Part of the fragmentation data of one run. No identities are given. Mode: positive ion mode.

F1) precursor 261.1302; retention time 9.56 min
strong (>30%): 261.1297
medium (5-30%): 90.9760 126.0262 158.9649 191.9031 90.9596 204.1106 203.1002 125.9977 148.0082 154.0875 201.0768 202.1185
weak (<5%): 218.0455

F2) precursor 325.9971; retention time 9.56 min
strong (>30%): 90.9764 158.9643
medium (5-30%): 190.0195 279.9057 97.0604 267.1262 190.9050 90.9467 105.0028 173.9884 280.0033 122.9854 307.1569 190.9892

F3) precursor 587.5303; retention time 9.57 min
strong (>30%): 195.9697 226.9472 496.8942 157.1185 138.0643 216.9272 299.8678 584.3983 253.9236 331.9398 245.2347 263.9584 158.9662 494.9028

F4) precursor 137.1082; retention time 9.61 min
strong (>30%): 137.1092
medium (5-30%): 122.0835 94.0352

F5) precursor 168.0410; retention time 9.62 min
strong (>30%): 151.0069 125.0866 152.0008 126.0745 124.0851 150.0704 82.0251 126.0949
medium (5-30%): 150.1322 166.0946

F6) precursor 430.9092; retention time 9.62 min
strong (>30%): 226.9516 429.2814 90.9779
medium (5-30%): 428.3116 158.9685 429.0948 80.9503 230.0165 385.8605 337.2019 148.0013 291.1624 429.1456 298.8892

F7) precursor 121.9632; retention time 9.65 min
strong (>30%): 121.9654
medium (5-30%): 95.0481 107.0602 80.0500 112.0497

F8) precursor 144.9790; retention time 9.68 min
strong (>30%): 121.9665 144.9827
medium (5-30%): 131.9618
weak (<5%): 85.0411 122.9724 123.9649

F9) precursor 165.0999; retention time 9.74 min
strong (>30%): 124.0882
medium (5-30%): 125.0713
weak (<5%): 84.0422 83.0605 139.0845 107.0613 125.1038 148.0772 163.0967 121.0738 148.0906

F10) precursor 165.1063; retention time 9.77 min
strong (>30%): 124.0875
medium (5-30%): 148.0882 84.0453 125.0754 149.0899
weak (<5%): 123.0633 107.0620 94.0479 83.0617 122.0863 136.0803 137.0874

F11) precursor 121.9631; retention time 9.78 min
strong (>30%): 121.9666
medium (5-30%): 83.0633

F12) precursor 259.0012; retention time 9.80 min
strong (>30%): 90.9772
medium (5-30%): 191.0200 190.0237 104.0104 87.9752 240.2654 157.0822 158.9744 126.0224 216.1361 217.1044 158.0862 96.0815 90.9560

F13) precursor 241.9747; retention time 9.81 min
strong (>30%): 107.9702 195.9713 99.1151 90.9742 174.9439 187.1246 162.1047 175.9510 224.0915 85.0998 227.1464 184.8850 172.9625
medium (5-30%): 173.9803

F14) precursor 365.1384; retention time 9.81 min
strong (>30%): 365.1353
medium (5-30%): 226.9496 90.9759 158.9661 363.1478 184.8876 119.0522 363.2145 147.0138
weak (<5%): 227.0699 321.9139 162.9918 319.0839 307.1138

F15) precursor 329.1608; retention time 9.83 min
strong (>30%): 329.1573 90.9765
medium (5-30%): 126.1026 158.9670 291.9982 327.0880 91.0522 191.0292 240.8717 190.0342 271.0857 246.0613 292.1437 182.9626

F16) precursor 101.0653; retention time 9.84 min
strong (>30%): 83.0880

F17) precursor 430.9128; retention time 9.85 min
strong (>30%): 226.9512
medium (5-30%): 158.9681 429.2807 429.3141 90.9751 428.3075 252.8820 231.0627 87.9818 189.1041 226.8914 168.9992 190.0229 226.9829

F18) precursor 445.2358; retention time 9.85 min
strong (>30%): 443.3326 445.2386
medium (5-30%): 331.9445 90.9756 263.9554 233.0155 443.2268 195.9710 226.9553 399.2369 400.2370 193.1330 442.7424 432.3318

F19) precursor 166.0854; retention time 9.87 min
strong (>30%): 124.0870
medium (5-30%): 125.0733 148.0906
weak (<5%): 81.0422 84.0448 84.0809 83.0609 124.0489

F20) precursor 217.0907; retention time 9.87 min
strong (>30%): 90.9773 80.9489
medium (5-30%): 177.0996 177.1397 133.0774 159.0957 82.9464 87.9694 123.0876 189.1033

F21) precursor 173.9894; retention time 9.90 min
strong (>30%): 159.0719 121.0775 157.0789 134.0471 123.0944 158.0734 131.0671 114.0532

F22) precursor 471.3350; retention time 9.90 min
strong (>30%): 471.3285
medium (5-30%): 468.2836 150.1026 250.1557 301.0151
weak (<5%): 135.1168 268.9517 106.9684 203.0553 133.0848 235.9585 305.1681 423.3389 216.9296

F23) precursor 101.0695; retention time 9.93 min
strong (>30%): 101.0712
medium (5-30%): 83.0856

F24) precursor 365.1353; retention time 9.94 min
strong (>30%): 365.1364 226.9538
medium (5-30%): 90.9781 158.9660 322.9617
weak (<5%): 231.0012 122.9672 345.1779 184.8868 211.0970 293.1387 337.1901 363.1855 151.0934

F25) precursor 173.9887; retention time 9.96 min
strong (>30%): 173.9890 87.0178 130.0668 107.9685
medium (5-30%): 142.0651

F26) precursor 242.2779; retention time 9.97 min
strong (>30%): 107.9672 85.1016 172.9785 141.0882 160.0963 192.0286 159.0945 200.1191 240.1816
medium (5-30%): 137.0504 151.9818 119.0847 189.1064 199.0864

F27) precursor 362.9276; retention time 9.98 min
strong (>30%): 90.9769 158.9656 226.9508 361.1494
medium (5-30%): 361.2126 80.9420 159.9662 243.1010 247.0166 123.0511 143.9149 226.9124 297.1526 218.9182

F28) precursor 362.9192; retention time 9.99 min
strong (>30%): 90.9772 226.9520 158.9656
medium (5-30%): 80.9482 361.1435 361.1989 293.1470 228.0321 227.0399 248.9955 207.0965 225.0975 329.1557 361.2694

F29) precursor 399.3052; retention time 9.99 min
strong (>30%): 399.3091
medium (5-30%): 397.2174 90.9764 152.9617 190.0183 85.0992 353.2351 354.2287
weak (<5%): 352.3366 303.9563 266.9691 270.1035 147.0150 161.0919

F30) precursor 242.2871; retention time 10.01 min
strong (>30%): 242.2844
medium (5-30%): 90.9768 213.9866 175.0298 185.1182 172.0721 100.1118 106.9501 86.9372 82.0645 85.0818 174.1224 182.1379
weak (<5%): 106.9754

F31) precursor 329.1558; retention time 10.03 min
strong (>30%): 329.1565
medium (5-30%): 90.9778 207.1147 105.0048 158.9629 273.1205 162.9974 300.8956 149.0559 195.9606 183.0521 327.1763 232.0992
weak (<5%): 212.1226

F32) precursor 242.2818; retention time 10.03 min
strong (>30%): 242.2855
medium (5-30%): 90.9778 107.9647 195.9738 175.0016
weak (<5%): 226.0117 187.1151 203.1026 213.9887 226.1653 106.9531 201.1349 184.9852

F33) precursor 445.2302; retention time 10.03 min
strong (>30%): 443.3303
medium (5-30%): 90.9769 331.9345 179.0641 399.2463 443.2302 195.9690 196.9765 375.0233 255.1903 442.8015 311.2889 308.9737 199.0545

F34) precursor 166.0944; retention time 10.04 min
strong (>30%): 124.0866
medium (5-30%): 125.0891 148.0906
weak (<5%): 83.0621 126.0799 149.0854

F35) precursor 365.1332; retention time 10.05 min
strong (>30%): 158.9642 90.9777 226.9521
medium (5-30%): 363.1479 363.2556 296.9529 87.0875 236.1061 89.0566 291.1497 206.0916 309.1739 82.9468 184.8903

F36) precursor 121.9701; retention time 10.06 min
strong (>30%): 121.9667
medium (5-30%): 83.0620
weak (<5%): 82.0655

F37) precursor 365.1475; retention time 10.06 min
strong (>30%): 226.9493 90.9777 158.9632
medium (5-30%): 82.9471 184.8841 227.0359 282.6913 343.9921 363.2147 363.1797 231.0510 190.0139 108.0889 148.0051

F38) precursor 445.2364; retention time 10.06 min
strong (>30%): 443.3362
medium (5-30%): 331.9405 443.2379 399.2361 158.9612 183.0640 149.0688 308.1213 137.0442 195.9551 152.9700 180.0806 320.9836 400.2281

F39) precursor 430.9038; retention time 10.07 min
strong (>30%): 226.9504 429.2876
medium (5-30%): 158.9640 90.9758 428.3067 239.0330 429.2213 294.9437 429.2051 429.3868
weak (<5%): 227.9587 316.0909 375.2787 230.9507

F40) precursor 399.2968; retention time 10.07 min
strong (>30%): 226.9466 263.1259 162.9987 397.1859 190.9890 194.1195 251.1251 396.2099 80.9473 207.1038 326.1479 104.0103 157.0939 166.0551

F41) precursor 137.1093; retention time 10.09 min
strong (>30%): 137.1077
medium (5-30%): 96.0808
weak (<5%): 95.0587

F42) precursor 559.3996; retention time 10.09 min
strong (>30%): 90.9769 257.9965 515.3155 226.9497 234.0329 146.9551 470.3286 477.0328 358.0464 469.3186 556.4100 424.9807 306.0052 314.0871

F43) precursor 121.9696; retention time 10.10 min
strong (>30%): 83.0626

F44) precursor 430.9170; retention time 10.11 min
strong (>30%): 226.9532 429.2889 158.9634 90.9771
medium (5-30%): 190.0245 281.0893 429.0021 253.0989 145.0494 287.0540 91.9804 184.8926 428.3186 213.9219

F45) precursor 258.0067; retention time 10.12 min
strong (>30%): 90.9772
medium (5-30%): 87.9756 190.0166 147.0149 104.0056 191.0213 200.1221 129.9869 217.1112 155.9628 201.1317 256.2636 159.0943 87.9508

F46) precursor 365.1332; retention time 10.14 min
strong (>30%): 226.9487 90.9791 158.9632 363.1765
medium (5-30%): 359.2289 363.2383 263.9640 265.1052 349.3008 125.1309 252.8696 259.1411 305.2413 195.9673

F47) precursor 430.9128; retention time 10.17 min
strong (>30%): 226.9541 90.9762 429.2812
medium (5-30%): 429.3134 428.3037 428.2349 158.9590 362.9275 295.9016 145.8776 255.0359 155.9636 101.0754 387.2539

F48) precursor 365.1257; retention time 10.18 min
strong (>30%): 90.9773 226.9516 158.9659
medium (5-30%): 363.1551 161.0206 243.1003 231.0364 235.9624 152.0841 178.1159 319.9477 195.9666 230.1005 236.9849

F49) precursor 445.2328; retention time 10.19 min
strong (>30%): 445.2385 443.3367
medium (5-30%): 443.2299 233.0272 399.2384 331.9428 243.9433
weak (<5%): 158.9651 147.0112 195.9642 275.1316 202.8999 389.1690 443.1699

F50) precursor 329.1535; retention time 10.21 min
strong (>30%): 329.1583
medium (5-30%): 90.9777 263.9516 89.0621 91.9861 141.0542 158.9652 271.0930 85.0633 172.9964 196.9531 217.1215 164.0803 161.0564

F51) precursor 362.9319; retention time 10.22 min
strong (>30%): 226.9507 90.9774 158.9647
medium (5-30%): 361.1464 341.3840 361.1914 361.2300 195.1454 235.0170 305.1566 287.7260
weak (<5%): 184.8883 244.0227 295.0966

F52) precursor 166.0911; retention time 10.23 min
strong (>30%): 124.0870
medium (5-30%): 125.0873 148.0845
weak (<5%): 107.0582 149.0902

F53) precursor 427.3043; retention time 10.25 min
strong (>30%): 427.3051 226.9551
medium (5-30%): 158.9648 90.9803 189.9629 295.1520 190.0143 425.1635 425.2284
weak (<5%): 358.9827 412.3256 209.1261 220.0954 269.8686

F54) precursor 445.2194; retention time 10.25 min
strong (>30%): 443.3359
medium (5-30%): 263.9612 331.9519 399.2384 90.9769 170.0296 181.0859 226.9521 175.0402 371.2360 442.3249 158.9691 179.1016 443.3910

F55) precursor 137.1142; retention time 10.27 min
strong (>30%): 119.0594 109.0746 121.0735

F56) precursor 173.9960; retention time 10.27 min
strong (>30%): 158.0882 134.0465 94.0605

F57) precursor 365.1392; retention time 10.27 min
strong (>30%): 365.1348 226.9536 158.9645 90.9776
medium (5-30%): 195.9733 295.1114 298.9738 363.2180 237.1129 307.1597 193.0455 297.1300 295.8998
weak (<5%): 277.1432

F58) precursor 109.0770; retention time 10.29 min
strong (>30%): 109.0759
medium (5-30%): 108.0808 108.0516
weak (<5%): 108.9472

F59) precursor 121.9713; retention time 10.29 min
strong (>30%): 107.0513

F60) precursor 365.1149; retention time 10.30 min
strong (>30%): 226.9485 90.9758 158.9642 363.1734
medium (5-30%): 298.9731 237.1106 201.0916 363.2019 221.0706 249.1537 243.1059 275.1377 277.1815 299.1142

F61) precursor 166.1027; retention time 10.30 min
strong (>30%): 124.0873
medium (5-30%): 125.0809 148.0875
weak (<5%): 83.0640 139.1278 123.0903 149.0885 84.0463 126.0919 106.0670 124.1171

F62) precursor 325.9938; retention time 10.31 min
strong (>30%): 90.9765 158.9651
medium (5-30%): 191.0189 104.0057 148.0111 147.0117 105.0076 196.9704 311.2375 194.0590 87.9736 155.9681 107.9630 283.1610

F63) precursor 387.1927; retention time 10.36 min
strong (>30%): 385.2530 191.0134 385.2904 169.0350 190.0250 148.0104
medium (5-30%): 168.0695 283.1356 297.1660 243.2071 272.0261 343.0359 237.1090 251.9680

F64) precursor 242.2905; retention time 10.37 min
strong (>30%): 195.9719 213.9688 158.9604 171.0798 106.9525 131.0037 147.0916 85.1004 136.9076 152.9664 173.0199 90.9770 184.9771

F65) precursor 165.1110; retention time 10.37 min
strong (>30%): 124.0874 165.1121
medium (5-30%): 148.0871 125.0694 149.1024
weak (<5%): 121.0811 123.0897 109.0772 120.9678 126.0734 83.0620 84.0452 147.0860 80.9478

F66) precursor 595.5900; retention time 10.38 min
strong (>30%): 504.9308 235.9642 263.9590 368.9474 226.9520 331.9431
medium (5-30%): 158.9679 408.9442 337.1017 504.8206 593.5963 264.9562 436.9320 362.9242

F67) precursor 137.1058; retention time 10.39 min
strong (>30%): 137.1083
medium (5-30%): 110.0693 119.0597 121.0717

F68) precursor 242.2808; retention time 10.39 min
strong (>30%): 90.9787 107.9709 195.9728 192.0002 161.0921 173.9902 105.0054 85.0992 213.9817 142.1278 175.9545 216.1111 87.9751

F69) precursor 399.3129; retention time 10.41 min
strong (>30%): 399.3096
medium (5-30%): 226.9563 397.2841 87.9779 397.1784 178.1012 397.2150
weak (<5%): 255.0572 263.9428 168.0006 315.1238 273.0626 225.1125 329.1472

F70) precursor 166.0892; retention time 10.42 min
strong (>30%): 124.0885
medium (5-30%): 148.0866 125.0901 84.0466 125.0783
weak (<5%): 107.0560 147.9008

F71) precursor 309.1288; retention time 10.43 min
strong (>30%): 309.1301
medium (5-30%): 195.9711 251.1238 109.0959 155.0635 241.9739 163.0002 307.1547 197.1317 228.2317
weak (<5%): 87.9770 90.9762 172.9797 193.9951

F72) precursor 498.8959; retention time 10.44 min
strong (>30%): 226.9519 158.9670 497.2340
medium (5-30%): 90.9752 497.2819 495.8076 183.0737 353.1938 362.9304 318.0193 296.1523 496.5040 184.8857 449.2494

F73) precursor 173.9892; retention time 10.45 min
strong (>30%): 173.9856 107.9676 87.9792

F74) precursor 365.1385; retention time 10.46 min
strong (>30%): 365.1355 226.9526 158.9653 90.9777
medium (5-30%): 243.1012 227.9559 245.0337
weak (<5%): 363.2023 350.2066 363.1761 98.0671 151.0713 249.1216 294.9839

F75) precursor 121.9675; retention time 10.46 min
strong (>30%): 121.9657
medium (5-30%): 96.0821 82.0638 120.0805 103.9542

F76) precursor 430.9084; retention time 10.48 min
strong (>30%): 226.9503 429.2841
medium (5-30%): 429.3181 90.9756 428.3039 158.9645 429.2130 263.0952 384.0983
weak (<5%): 218.9158 210.0273 321.0533 364.8870 237.1052

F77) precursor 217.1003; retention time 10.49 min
strong (>30%): 217.1036
medium (5-30%): 80.9476 90.9770
weak (<5%): 127.0862 82.9469 148.9334 160.1104 171.0175 203.1485 82.9167 134.0668

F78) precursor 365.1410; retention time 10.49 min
strong (>30%): 365.1378 90.9772 226.9512 158.9625
medium (5-30%): 363.1765 167.0351 91.9809 148.0497 97.0637 253.0369 110.0714
weak (<5%): 351.1241 137.0571 299.9775

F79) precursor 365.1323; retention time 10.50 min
strong (>30%): 226.9517 158.9631 90.9764
medium (5-30%): 230.9816 363.2198 227.9535 195.9693 215.1629 297.1447 322.9722 123.0443 297.9911 176.9761 163.0751

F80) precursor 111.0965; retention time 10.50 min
strong (>30%): 111.0927
medium (5-30%): 106.0124 92.0488

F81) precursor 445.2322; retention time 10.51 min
strong (>30%): 445.2348 443.3395
medium (5-30%): 331.9465 443.2246 195.9715 399.2437 443.2821 263.9521 90.9796 226.9527 172.9801 245.0488 260.0325 341.1960

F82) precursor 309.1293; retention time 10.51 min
strong (>30%): 309.1320
medium (5-30%): 263.9598 90.9780 195.9696 241.0415 307.1660 175.0355
weak (<5%): 107.9690 159.9046 226.9527 307.1349 172.9831 162.9978 225.0515

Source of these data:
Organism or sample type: Homo sapiens
Acquired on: impact
Study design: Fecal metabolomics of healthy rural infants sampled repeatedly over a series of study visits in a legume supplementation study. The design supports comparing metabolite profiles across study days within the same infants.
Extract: ethanol-water (9:1)
Method: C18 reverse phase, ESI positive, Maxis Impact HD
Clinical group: healthy
Material: feces
Time: day 12
Project: Malawi Legume Study
Keywords: Stool, metabolomics
MassIVE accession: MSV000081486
